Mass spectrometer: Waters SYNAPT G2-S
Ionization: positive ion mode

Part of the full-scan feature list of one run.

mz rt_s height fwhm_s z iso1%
150.963 7 3.2e2 6 - -
334.915 8 1.2e3 5 - -
191.942 8 4.9e2 17 - -
245.018 8 4.2e2 11 - -
292.899 8 3.3e2 12 - -
229.055 9 6.0e2 17 - -
194.926 9 4.9e2 12 - -
230.978 10 4.3e2 8 - -
277.018 10 4.0e2 13 - -
194.977 10 3.6e2 9 - -
114.066 11 7.4e2 18 - -
207.986 11 5.3e2 13 - -
205.986 11 4.7e2 6 - -
268.913 11 3.6e2 7 - -
230.995 13 5.5e2 21 - -
295.957 13 4.6e2 20 - -
380.869 13 3.6e2 19 - -
194.955 13 3.5e2 8 - -
302.891 13 3.4e2 7 - -
243.952 14 7.0e2 16 - -
230.002 14 3.7e2 17 - -
199.945 14 3.4e2 10 - -
243.939 14 3.4e2 16 - -
195.995 14 3.2e2 5 - -
240.951 15 4.6e2 6 - -
266.899 15 3.7e2 10 - -
179.062 15 3.3e2 11 - -
147.975 16 6.4e2 7 - -
208.944 16 4.0e2 7 - -
114.947 16 3.9e2 31 - -
276.966 17 5.2e2 11 - -
142.970 17 4.9e2 21 - -
364.897 17 3.9e2 18 - -
266.962 17 3.8e2 18 - -
262.950 17 3.4e2 13 - -
234.933 18 4.7e2 14 - -
139.040 18 3.7e2 12 - -
134.929 18 3.6e2 11 - -
148.908 18 3.5e2 11 - -
192.944 18 3.4e2 8 - -
214.952 19 1.3e3 15 - -
229.003 19 8.9e2 29 - -
140.953 19 8.7e2 25 - -
210.932 19 6.3e2 17 - -
250.924 19 6.1e2 10 - -
182.983 19 4.2e2 8 - -
328.916 19 4.1e2 8 - -
232.967 19 3.2e2 10 - -
139.982 20 5.5e2 12 - -
277.021 20 5.2e2 27 - -
168.950 20 4.1e2 11 - -
234.946 20 3.9e2 10 - -
268.908 20 3.7e2 5 - -
298.961 21 7.1e2 18 - -
230.983 21 4.9e2 15 - -
282.896 21 4.2e2 16 - -
142.950 21 3.3e2 14 - -
174.042 22 4.9e2 15 - -
245.982 22 4.8e2 21 - -
226.937 22 4.5e2 22 - -
220.916 22 4.1e2 10 - -
222.982 22 4.1e2 6 - -
220.931 22 3.5e2 7 - -
166.979 23 1.0e3 13 - -
169.989 23 8.6e2 13 - -
191.934 23 7.2e2 12 - -
302.897 23 4.8e2 18 - -
138.988 23 4.2e2 9 - -
245.016 23 3.7e2 17 - -
250.960 25 6.4e2 22 - -
180.994 25 6.2e2 7 - -
219.056 25 5.1e2 31 - -
195.912 25 5.0e2 12 - -
246.896 25 4.1e2 8 - -
296.972 25 3.8e2 10 - -
212.927 25 3.7e2 11 - -
240.957 25 3.7e2 11 - -
266.931 25 3.5e2 10 - -
250.879 26 5.7e2 21 - -
306.999 26 5.4e2 9 - -
200.915 26 4.9e2 17 - -
260.992 26 4.5e2 11 - -
274.955 26 4.1e2 14 - -
205.986 26 3.4e2 25 - -
306.992 27 6.4e2 5 - -
183.978 27 5.0e2 10 - -
178.018 27 4.4e2 24 - -
302.954 27 3.7e2 23 - -
282.949 27 3.6e2 9 - -
214.990 28 6.4e2 14 - -
243.948 28 5.6e2 8 - -
276.964 28 4.3e2 9 - -
172.001 28 4.0e2 10 - -
248.947 28 3.7e2 16 - -
214.960 28 3.3e2 7 - -
183.952 28 3.2e2 12 - -
118.086 29 8.1e2 56 - -
196.978 29 7.0e2 32 - -
413.258 29 6.4e2 7 - -
216.942 30 6.0e2 24 - -
214.916 30 5.4e2 30 - -
192.888 30 3.5e2 9 - -
196.910 30 3.4e2 13 - -
330.913 31 3.8e2 20 - -
250.962 31 3.7e2 8 - -
263.956 32 4.7e2 7 - -
267.063 32 4.0e2 34 - -
208.996 32 4.0e2 5 - -
188.007 32 3.9e2 14 - -
266.925 33 7.8e2 14 - -
150.967 33 5.2e2 23 - -
156.049 33 5.1e2 9 - -
199.946 33 3.9e2 6 - -
158.973 33 3.6e2 5 - -
301.075 34 1.5e3 9 - -
260.989 34 4.7e2 8 - -
295.954 34 4.3e2 10 - -
413.262 35 1.3e3 25 - -
209.983 35 6.4e2 19 - -
259.960 35 4.6e2 7 - -
234.930 35 4.4e2 8 - -
364.941 35 3.9e2 13 - -
243.940 35 3.8e2 4 - -
158.962 35 3.4e2 14 - -
237.022 35 3.4e2 10 - -
150.958 35 3.4e2 10 - -
312.947 36 7.8e2 12 - -
198.960 36 6.3e2 23 - -
312.926 36 5.9e2 28 - -
234.945 36 4.5e2 6 - -
348.917 36 4.2e2 8 - -
230.998 36 3.9e2 8 - -
136.971 36 3.4e2 31 - -
201.924 36 3.4e2 8 - -
272.963 36 3.3e2 9 - -
164.979 37 1.1e3 8 - -
195.911 37 5.3e2 9 - -
328.901 37 4.7e2 22 - -
321.023 37 4.5e2 26 - -
151.921 37 3.5e2 13 - -
230.002 38 4.5e2 11 - -
174.126 38 3.3e2 12 - -
280.089 39 9.9e2 8 - -
187.979 39 9.3e2 6 - -
322.971 39 5.8e2 16 - -
243.955 39 5.2e2 23 - -
271.004 39 4.8e2 10 - -
174.990 39 4.6e2 38 - -
263.107 39 4.3e2 21 - -
240.019 39 4.2e2 17 - -
364.891 39 3.5e2 23 - -
141.984 39 3.5e2 16 - -
220.995 40 5.7e2 16 - -
200.975 40 4.2e2 9 - -
135.031 40 4.1e2 24 - -
134.982 40 3.6e2 17 - -
229.983 41 6.1e2 10 - -
231.002 41 4.7e2 11 - -
292.901 41 4.3e2 7 - -
214.946 41 4.3e2 8 - -
328.916 41 4.0e2 28 - -
332.917 41 3.8e2 11 - -
297.955 41 3.6e2 16 - -
334.943 41 3.6e2 10 - -
111.960 41 3.3e2 20 - -
296.964 43 1.3e3 28 - -
181.979 43 9.3e2 9 - -
286.981 43 8.3e2 21 - -
189.006 43 6.1e2 27 - -
245.951 43 5.9e2 26 - -
247.945 43 5.0e2 9 - -
139.984 43 4.6e2 10 - -
280.973 43 4.3e2 18 - -
281.097 43 3.6e2 33 - -
253.007 43 3.5e2 8 - -
190.972 43 3.5e2 22 - -
194.955 43 3.3e2 15 - -
190.981 44 6.0e2 19 - -
250.945 44 6.0e2 14 - -
168.955 44 5.7e2 18 - -
190.999 44 5.5e2 51 - -
172.094 44 4.8e2 13 - -
246.899 44 3.8e2 15 - -
214.934 44 3.6e2 21 - -
165.911 44 3.5e2 9 - -
266.902 44 3.4e2 22 - -
214.912 45 6.4e2 8 - -
321.015 45 5.0e2 13 - -
198.928 45 4.0e2 19 - -
174.043 45 3.4e2 8 - -
358.966 45 3.3e2 11 - -
250.949 46 7.4e2 13 - -
272.967 46 5.5e2 19 - -
231.014 46 5.1e2 9 - -
276.047 46 3.8e2 33 - -
247.008 46 3.7e2 6 - -
188.000 47 1.7e3 26 - -
182.965 47 5.3e2 20 - -
245.017 47 5.1e2 22 - -
139.964 47 5.0e2 8 - -
239.961 47 4.6e2 12 - -
189.934 47 4.6e2 7 - -
348.917 47 4.1e2 14 - -
193.981 47 4.0e2 23 - -
330.914 47 3.8e2 9 - -
192.938 47 3.7e2 12 - -
297.962 47 3.5e2 6 - -
229.054 48 7.1e2 16 - -
240.023 48 5.7e2 24 - -
281.051 48 4.8e2 19 - -
194.951 48 4.6e2 16 - -
141.040 48 3.7e2 41 - -
173.078 48 3.6e2 42 - -
169.990 49 9.2e2 33 - -
307.001 49 4.3e2 10 - -
191.931 49 4.3e2 10 - -
218.935 49 4.2e2 8 - -
282.987 49 3.8e2 6 - -
259.025 50 1.1e3 24 - -
145.966 50 5.6e2 33 - -
115.037 50 4.9e2 39 - -
188.961 50 4.7e2 8 - -
242.975 50 4.2e2 15 - -
102.948 50 3.6e2 13 - -
334.924 50 3.2e2 8 - -
181.982 51 9.3e2 6 - -
207.981 51 6.9e2 8 - -
240.956 51 5.1e2 19 - -
206.946 51 4.9e2 20 - -
214.950 52 9.4e2 21 - -
239.955 52 7.1e2 6 - -
191.941 52 5.8e2 14 - -
216.937 52 5.7e2 8 - -
282.896 52 4.9e2 26 - -
239.020 53 4.4e3 57 - -
207.985 53 5.2e2 8 - -
295.116 53 5.2e2 6 - -
245.032 53 5.1e2 13 - -
267.063 53 4.4e2 11 - -
214.987 53 4.3e2 20 - -
208.994 53 3.4e2 5 - -
259.141 54 1.2e3 10 - -
161.040 54 1.1e3 12 - -
147.979 54 7.4e2 19 - -
241.019 54 6.3e2 11 - -
314.941 54 5.7e2 9 - -
175.999 54 4.9e2 27 - -
229.980 54 4.7e2 12 - -
179.063 54 4.5e2 28 - -
286.985 54 4.2e2 12 - -
140.037 54 3.9e2 12 - -
150.968 55 5.6e2 20 - -
164.939 55 4.4e2 43 - -
230.019 55 3.8e2 9 - -
230.979 55 3.5e2 6 - -
306.995 56 7.6e2 32 - -
143.019 56 6.1e2 10 - -
231.018 56 6.0e2 27 - -
174.128 56 5.9e2 11 - -
261.004 56 5.6e2 22 - -
219.033 56 5.3e2 23 - -
277.020 56 4.6e2 14 - -
230.003 56 3.9e2 9 - -
139.989 56 3.7e2 8 - -
113.008 56 3.5e2 16 - -
168.973 56 3.5e2 9 - -
111.967 56 3.3e2 12 - -
265.017 56 3.3e2 10 - -
278.205 57 5.6e3 15 1 17
467.303 57 2.7e3 6 1 19
296.968 57 1.1e3 10 - -
239.222 57 1.0e3 7 - -
132.005 57 9.4e2 57 - -
175.044 57 8.5e2 30 - -
224.051 57 7.1e2 35 - -
147.975 57 7.0e2 6 - -
329.252 57 5.2e2 9 - -
297.964 57 4.7e2 6 - -
186.112 57 4.6e2 9 - -
160.050 57 4.5e2 6 - -
237.024 57 4.0e2 8 - -
171.062 57 3.8e2 10 - -
170.098 57 3.8e2 7 - -
117.039 57 3.7e2 20 - -
240.960 57 3.5e2 7 - -
312.943 58 1.4e3 26 - -
139.980 58 6.9e2 14 - -
139.956 58 4.6e2 9 - -
281.047 58 3.9e2 13 - -
141.139 58 3.8e2 6 - -
242.948 58 3.3e2 11 - -
410.243 59 2.3e3 11 1 26
184.947 59 1.4e3 17 - -
229.004 59 1.1e3 23 - -
206.994 59 8.6e2 44 - -
276.928 59 8.3e2 14 - -
181.953 59 6.1e2 6 - -
144.978 59 5.4e2 5 - -
276.964 59 4.9e2 10 - -
256.940 59 4.0e2 9 - -
257.141 59 4.0e2 8 - -
410.248 60 1.7e3 12 1 36
166.977 60 1.2e3 37 - -
191.937 60 8.4e2 7 - -
209.071 60 6.7e2 7 - -
171.148 60 5.9e2 8 - -
243.955 60 4.7e2 5 - -
191.982 60 4.5e2 10 - -
149.013 60 3.8e2 15 - -
250.942 60 3.8e2 8 - -
267.009 60 3.3e2 5 - -
290.205 61 2.5e3 6 - -
259.163 61 4.8e2 8 - -
228.998 61 4.4e2 13 - -
198.988 64 2.3e3 7 - -
220.933 65 4.0e3 5 - -
272.942 65 3.6e3 5 - -
764.825 65 3.1e3 4 - -
492.879 65 1.9e3 4 - -
424.892 66 4.6e3 4 - -
301.073 66 3.6e3 8 - -
832.812 66 3.3e3 4 - -
900.800 66 2.8e3 4 - -
408.915 66 2.8e3 4 - -
696.839 66 2.6e3 4 - -
680.861 66 2.5e3 4 - -
413.263 66 1.5e3 8 - -
369.244 66 1.3e3 6 - -
191.075 67 2.9e3 5 - -
174.937 68 3.5e3 4 - -
219.081 69 4.1e3 6 - -
106.950 69 4.1e3 7 - -
302.073 70 2.2e3 6 - -
180.903 71 3.6e3 6 - -
293.952 73 5.0e3 3 - -
436.117 73 4.8e3 4 - -
409.867 73 3.1e3 9 - -
407.871 73 2.6e3 8 - -
239.104 73 2.0e3 5 - -
446.009 74 1.8e3 8 - -
867.024 75 4.4e3 10 - -
952.997 75 2.6e3 10 - -
427.060 75 1.7e3 7 - -
974.974 75 1.7e3 9 - -
1082.020 75 1.5e3 9 - -
193.119 75 1.4e3 4 - -
811.059 76 5.7e3 10 - -
753.100 76 5.6e3 10 - -
635.188 76 4.8e3 10 - -
924.979 76 4.7e3 10 1 36
717.964 76 4.6e3 10 - -
695.143 76 2.5e3 10 - -
1080.020 76 2.1e3 6 - -
895.021 76 2.1e3 5 - -
1177.985 76 2.0e3 8 1 62
286.128 76 1.9e3 11 - -
884.008 76 1.9e3 6 - -
346.065 76 1.9e3 8 - -
954.980 76 1.7e3 8 - -
636.029 76 1.7e3 7 - -
917.011 76 1.5e3 9 - -
770.511 76 1.3e3 4 - -
877.033 76 1.3e3 4 - -
1142.003 76 1.3e3 9 - -
934.996 76 1.3e3 9 - -
599.055 77 2.9e3 7 - -
556.070 77 2.7e3 10 - -
543.096 77 2.3e3 9 - -
1078.030 77 2.2e3 8 - -
903.006 77 2.1e3 6 - -
576.071 77 1.9e3 9 - -
1022.064 77 1.9e3 7 - -
720.007 77 1.9e3 8 - -
929.975 77 1.9e3 7 - -
885.007 77 1.8e3 5 - -
1183.979 77 1.7e3 6 - -
1189.954 77 1.6e3 6 - -
578.894 77 1.6e3 7 - -
578.068 77 1.6e3 7 - -
660.007 78 4.6e3 10 - -
797.952 78 4.3e3 12 - -
833.881 78 4.3e3 7 - -
397.917 78 3.7e3 11 - -
1042.895 78 3.1e3 7 - -
951.006 78 2.4e3 9 - -
318.980 78 2.3e3 14 - -
1010.955 78 2.3e3 5 - -
405.018 78 2.2e3 7 - -
1000.916 78 2.2e3 7 - -
988.930 78 2.0e3 7 - -
1139.997 78 1.9e3 6 - -
518.935 78 1.5e3 8 - -
1012.941 78 1.5e3 9 - -
1080.861 78 1.4e3 5 - -
872.016 78 1.4e3 7 - -
265.069 78 1.4e3 9 - -
462.976 78 1.3e3 8 - -
831.883 79 5.5e3 8 - -
869.017 79 5.3e3 10 - -
564.915 79 4.6e3 10 - -
